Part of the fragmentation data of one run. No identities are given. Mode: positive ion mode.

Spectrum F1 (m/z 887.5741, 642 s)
strong (>30%): 609.2667 592.2629 591.2598
medium (5-30%): 887.5746 885.6257 884.6204 870.5610 869.5676 610.2693 608.2596 593.2674 559.2309 549.2498 531.2370
weak (<5%): 885.7225 871.5634 818.6033 760.5401 759.5212 694.5405 611.2689 590.2595 553.2484 550.2527 548.2410 516.2385

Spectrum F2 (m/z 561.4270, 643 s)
strong (>30%): 561.4256 559.5168
medium (5-30%): 559.4658 559.3743 325.2046 307.1911 149.0688 109.0692 95.0138
weak (<5%): 310.3053 282.2630 277.1960 259.1931 245.1317 158.9462 135.0544 123.0900

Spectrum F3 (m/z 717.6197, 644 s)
strong (>30%): 416.3126 352.3110
medium (5-30%): 715.5317 715.0249 714.5253 714.0219 418.3101 417.3159 398.3025 353.3135 108.0162
weak (<5%): 716.0335 579.4354 369.3447 367.3247 354.3202 350.2943 349.1863 334.2994 315.1855 189.1458 184.0523 161.1091 149.1081 135.0885 97.0688 95.0522 90.0041

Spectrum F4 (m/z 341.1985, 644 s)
strong (>30%): 341.1991
medium (5-30%): 339.1872 206.9895
weak (<5%): 339.3382 323.1830 215.1170 180.0839 142.1331 109.0325

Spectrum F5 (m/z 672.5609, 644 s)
strong (>30%): 352.3128
medium (5-30%): 670.5306 417.3169 416.3119 353.3144 334.3013 108.0159
weak (<5%): 670.3177 669.5717 669.5255 669.4559 669.3552 613.4488 611.5109 607.4664 604.5305 422.3018 418.3140 398.2991 357.1875 354.3238 341.1940 335.3065 291.1811 279.1034 90.0036

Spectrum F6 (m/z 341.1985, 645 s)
strong (>30%): 341.1973
medium (5-30%): 339.1852 339.1307 283.1915 205.9899
weak (<5%): 300.2199 175.1108 137.0706

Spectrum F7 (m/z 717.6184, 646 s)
strong (>30%): 715.0267 714.5255 714.0198 416.3135 352.3117
medium (5-30%): 716.0338 715.5469 579.4333 417.3174 398.3017 370.3423 369.3453 354.3176 353.3143 349.1889 325.2628 184.0527 161.1090 147.0929 137.1069 108.0180 97.0692 95.0519
weak (<5%): 291.1804 259.2284 229.1795 149.1064 135.0859

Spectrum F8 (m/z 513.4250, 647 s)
strong (>30%): 513.4255
medium (5-30%): 356.3805 283.2509 256.2498
weak (<5%): 510.5794 357.3831 311.2823 284.2489 257.2522

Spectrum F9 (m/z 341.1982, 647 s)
strong (>30%): 341.1996
medium (5-30%): 339.1802 280.2507 209.0584 179.0838 121.0724

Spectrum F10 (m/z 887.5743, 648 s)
strong (>30%): 609.2706 592.2624 591.2590
medium (5-30%): 887.5752 885.5562 870.5655 869.5588 821.6341 820.6315 610.2743 608.2627 593.2659 559.2336 549.2464 531.2382
weak (<5%): 611.2738 607.2524 560.2338 550.2509 548.2375 532.2427

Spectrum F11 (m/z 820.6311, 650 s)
strong (>30%): 820.6308
weak (<5%): 818.6819 818.6062 817.6797 817.5808 800.5834 761.5321 760.5378 759.5296 636.5398 635.5388 390.3231 383.3617 348.1312 184.0520 146.9547

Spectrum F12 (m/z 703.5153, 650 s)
strong (>30%): 703.5132
medium (5-30%): 592.3878 591.3842
weak (<5%): 701.5311 700.5483 479.2636 461.2428 434.2824 410.3853 409.3763 367.1318 350.1472 322.1549 311.2632 293.1973 286.1315 255.1986 215.1600 203.1571 201.1444 175.1228 173.1094 159.0905 149.1074 147.0906 97.0683 95.0532 83.0511

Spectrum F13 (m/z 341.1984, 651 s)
strong (>30%): 341.1981
medium (5-30%): 339.1832
weak (<5%): 119.0564 109.0766 105.0374

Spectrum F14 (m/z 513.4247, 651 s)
strong (>30%): 513.4238
medium (5-30%): 356.3857 283.2507 256.2474
weak (<5%): 510.5890 454.4156 357.3790 311.2820 284.2556 275.2655 274.2625 257.2526 235.1796 123.0096

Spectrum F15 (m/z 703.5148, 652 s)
strong (>30%): 703.5142
medium (5-30%): 592.3934 591.3881
weak (<5%): 701.5832 701.5197 700.5235 480.2657 479.2559 462.2855 409.3752 322.1525 311.2607 304.1436 297.2506 255.1926 229.1797 215.1617 203.1634 201.1407 187.1281 179.1200 161.1092 149.1059 147.0918 135.0900 97.0690 95.0533 83.0498

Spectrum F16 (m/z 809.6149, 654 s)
strong (>30%): 809.6158
weak (<5%): 807.7231 807.5727 807.4468 806.7217 806.6231 805.6153 743.6395 741.5886 723.5800 605.4536 543.0698 527.3535 392.3499 383.3584 315.1809 213.1378 184.0513 158.9382

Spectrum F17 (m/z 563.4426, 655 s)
strong (>30%): 563.4418 307.1915
medium (5-30%): 560.5212 308.1978 161.1082 133.0720
weak (<5%): 561.5208 561.4460 561.4039 325.1965 282.2633 277.1580 267.1937 264.2474 262.2378 226.9357 162.1113 158.9394 149.1063 147.0883 135.0891 131.0581 121.0745 119.0577 109.0713 107.0544 105.0374 90.9410

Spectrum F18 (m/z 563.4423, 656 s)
strong (>30%): 563.4418
medium (5-30%): 560.5212 307.1900
weak (<5%): 561.4390 561.3680 561.1363 560.3806 310.3020 308.1940 299.3008 282.2653 277.1647 264.2557 263.0738 227.1617 226.9326 185.1072 176.1293 175.1266 173.1073 161.1109 159.0992 147.0887 145.0734 133.0751 121.0705 90.9435 81.0326

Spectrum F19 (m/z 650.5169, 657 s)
strong (>30%): 650.5177 586.5167
medium (5-30%): 587.5197 394.2668 330.2645 113.0297
weak (<5%): 648.7443 647.5492 647.4489 591.4673 588.5305 564.4423 563.4386 446.9757 395.2760 379.2413 366.2047 365.2062 348.2768 332.2801 331.2722 307.1895 201.0317 192.1132 164.0876 137.0540 84.9931

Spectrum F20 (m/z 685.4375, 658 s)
strong (>30%): 685.4371
weak (<5%): 685.5825

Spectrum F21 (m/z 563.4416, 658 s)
strong (>30%): 563.4412
medium (5-30%): 307.1918
weak (<5%): 561.5206 561.4672 561.4164 561.3633 561.2256 560.5156 560.3927 310.2978 309.2044 308.1962 285.2070 284.2762 282.2696 264.2520 262.2387 227.1563 226.9355 187.1237 175.1267 161.1078 159.0953 157.0788 155.0603 135.0896 107.0542 91.0204

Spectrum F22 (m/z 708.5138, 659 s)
strong (>30%): 664.4572 663.4539 608.3945 607.3903 552.3307 551.3264 495.2630
medium (5-30%): 665.4625 609.3944 553.3331 496.2667 440.1980 439.1985
weak (<5%): 708.5132 497.2730 383.1318

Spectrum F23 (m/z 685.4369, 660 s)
strong (>30%): 685.4364

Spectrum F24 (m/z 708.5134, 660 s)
strong (>30%): 664.4569 663.4539 608.3930 607.3901 552.3292 551.3260 495.2625
medium (5-30%): 665.4605 609.3968 553.3338 496.2656 439.1968
weak (<5%): 708.5137 497.2683 440.1987

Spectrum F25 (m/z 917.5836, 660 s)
strong (>30%): 917.5813 885.5580 640.2851 639.2824 579.2606
medium (5-30%): 887.5612 886.5579 799.5592 685.4368 641.2828 608.2569 607.2542 606.2445 581.2700 580.2591 565.2414 553.2695 552.2707 551.2570 521.2496 503.2411
weak (<5%): 914.7164 859.5723 858.5652 643.2714 547.2272 504.2465 254.2332

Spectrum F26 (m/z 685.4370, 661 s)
strong (>30%): 685.4366

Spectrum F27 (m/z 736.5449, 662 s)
strong (>30%): 736.5469 74.0598
medium (5-30%): 734.6463 733.5350 695.4995 673.5523 672.5588 670.5466 669.5428 607.3905 551.3264 495.2596 480.3145 416.3143 315.1854 226.9355 73.0375
weak (<5%): 614.5479 608.3964 575.5312 552.3500 454.2823 369.3351 349.2662 333.1909 331.1708 133.0728 75.0620

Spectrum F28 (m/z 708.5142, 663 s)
strong (>30%): 663.4534 608.3951 607.3908 552.3303 551.3271 495.2626
medium (5-30%): 665.4622 664.4577 609.3970 553.3348 496.2661 440.2014 439.1992
weak (<5%): 497.2705

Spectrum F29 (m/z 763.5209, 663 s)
strong (>30%): 101.0387
medium (5-30%): 761.6435 760.6524 102.0960 102.0410
weak (<5%): 760.5225 377.2250 147.0897

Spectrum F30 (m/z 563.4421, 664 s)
strong (>30%): 563.4422
medium (5-30%): 307.1910
weak (<5%): 561.5256 560.5186 308.1950 285.2059 161.0722 157.0759 149.0706 131.0586 119.0559 107.0549 95.0162 93.0367

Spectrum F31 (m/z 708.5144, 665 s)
strong (>30%): 664.4577 663.4545 608.3936 607.3920 552.3312 551.3270 496.2660 495.2633
medium (5-30%): 665.4553 609.3965 440.1947 439.1995
weak (<5%): 553.3401 497.2654 383.1375

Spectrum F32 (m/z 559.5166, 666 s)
strong (>30%): 559.5158
medium (5-30%): 307.1914
weak (<5%): 308.1916 285.2101 267.1951 217.1400 161.0720 159.0934 149.0701 145.0742 131.0561 121.0722 119.0564 107.0554 95.0164 93.0359

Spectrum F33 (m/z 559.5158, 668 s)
strong (>30%): 559.5155
weak (<5%): 307.1917 149.0691 95.0162

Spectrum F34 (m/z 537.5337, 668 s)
strong (>30%): 282.2662
medium (5-30%): 299.2933 283.2690 281.2812
weak (<5%): 300.2977 284.2691

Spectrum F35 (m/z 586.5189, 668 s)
strong (>30%): 538.5369 300.2968 299.2948 283.2690 282.2679
medium (5-30%): 584.4973 583.2990 539.5293 328.2505 301.3007 285.2048 284.2712 281.2800 175.0866 163.1221 161.1060 161.0714 149.0714 105.0383
weak (<5%): 583.4742 158.9395 107.0537

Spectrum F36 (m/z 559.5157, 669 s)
strong (>30%): 559.5157
weak (<5%): 307.1918 95.0160

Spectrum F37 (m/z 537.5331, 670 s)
strong (>30%): 282.2665
medium (5-30%): 299.2932 283.2686 281.2819
weak (<5%): 300.2973 284.2723 264.2556 254.2320

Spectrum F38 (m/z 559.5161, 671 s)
strong (>30%): 559.5150
weak (<5%): 307.1953 95.0149

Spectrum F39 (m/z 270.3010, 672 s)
strong (>30%): 270.3011 186.1997
medium (5-30%): 226.2344
weak (<5%): 268.2552 254.2314 227.2372 204.0416 187.2042 184.1875 110.0325 83.0515

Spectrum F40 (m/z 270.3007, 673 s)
strong (>30%): 270.3005 186.1990
medium (5-30%): 226.2340 184.1826 83.0503
weak (<5%): 268.2477 227.2391 102.0972

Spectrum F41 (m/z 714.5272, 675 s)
strong (>30%): 714.5262
medium (5-30%): 436.2182
weak (<5%): 712.6036 712.5285 711.6388 711.5674 697.5703 437.2225 429.3758 423.3512 408.2224 370.3407 369.3428 333.1854 315.1871 255.1940 215.1584 184.0541 175.1288 173.1306 168.9191 165.1018 163.1222 161.1076 149.1051 147.0904 121.0731 109.0690

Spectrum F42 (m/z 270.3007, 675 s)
strong (>30%): 270.3011 186.2009
medium (5-30%): 226.2372 187.1998
weak (<5%): 230.1208 227.2414 204.0390 184.1803 114.0975 102.0944

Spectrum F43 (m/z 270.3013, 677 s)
strong (>30%): 270.3004 186.1999
medium (5-30%): 268.2493 226.2336
weak (<5%): 256.2522 254.2333 227.2408 184.1837 100.0784 83.0520

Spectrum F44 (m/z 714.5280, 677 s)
strong (>30%): 714.5280
weak (<5%): 712.6012 711.5683 711.4822 697.5626 655.6028 644.5531 557.5574 437.2214 436.2180 428.3707 423.3611 408.2117 369.3419 367.3236 325.2591 323.2848 309.1900 291.1793 273.2447 233.2112 226.9280 173.1307 135.0890 115.0818 111.0872 109.0694 97.0691

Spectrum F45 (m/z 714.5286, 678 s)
strong (>30%): 714.5265
medium (5-30%): 369.3415
weak (<5%): 712.5465 712.5063 711.5800 711.5325 711.4236 698.5629 697.5684 645.5510 573.8957 573.3964 428.3677 423.3555 373.1874 370.3437 347.2092 331.1780 325.2646 323.2795 311.2634 255.1960 201.1497 175.1262 173.1320 173.1112 115.0824 111.0862

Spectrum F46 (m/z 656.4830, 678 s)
strong (>30%): 656.4829
medium (5-30%): 589.5323 588.5323
weak (<5%): 654.5668 654.4948 653.6146 653.5620 590.5500 590.4921 515.3511 369.3400 355.2194 343.2148 325.2003 233.1568 173.1302 158.9386

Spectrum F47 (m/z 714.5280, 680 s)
strong (>30%): 714.5269
weak (<5%): 712.5308 712.4952 712.4378 712.1828 711.6655 711.5594 711.4248 711.2534 697.5714 645.5670 644.5555 573.4008 423.3564 409.2071 370.3554 369.3441 368.3283 367.3197 365.3227 347.2162 315.1814 287.2599 173.1332 161.1081 149.1064 135.0887 115.0835

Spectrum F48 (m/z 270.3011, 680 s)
strong (>30%): 270.3009 186.2001
medium (5-30%): 226.2327 184.1844 114.0952 102.0966
weak (<5%): 268.2487 230.1200 187.2029 149.0665 100.0808 98.0739 97.0683 85.0646

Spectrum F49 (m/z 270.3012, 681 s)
strong (>30%): 270.3015
medium (5-30%): 227.2395 226.2365 186.1992 184.1860
weak (<5%): 268.1383 230.1190 187.2059 102.0962 100.0809

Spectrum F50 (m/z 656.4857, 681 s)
strong (>30%): 656.4844
medium (5-30%): 653.5536
weak (<5%): 654.5590 653.4457 653.3632 403.2558 369.3431 356.3399 341.2033

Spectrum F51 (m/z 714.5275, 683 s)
strong (>30%): 714.5278
medium (5-30%): 644.5566 369.3451
weak (<5%): 712.5612 711.6284 711.5420 699.0818 698.5809 697.5659 645.5577 577.5328 573.3804 428.3627 423.3636 347.2490 347.2127 333.1917 331.1789 325.2700 323.2873 311.2729 255.1929 179.1210 161.1095 151.1187 135.0912 111.0835 95.0532

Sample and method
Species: Sarcophyton glaucum
Instrument: maXis
Preparation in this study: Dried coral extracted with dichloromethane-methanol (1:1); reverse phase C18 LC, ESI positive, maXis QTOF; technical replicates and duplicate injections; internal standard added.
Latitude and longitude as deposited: 7.26 N, 134.52 E
Strain: S. glaucum clade F
Material: soft coral crude extract
Setting: Short Drop-Off, outer slope
Extract: dichloromethane-methanol (1:1)
Method: C18 reverse phase, ESI positive, maXis
Project: Sarcophyton coral samples from Palau
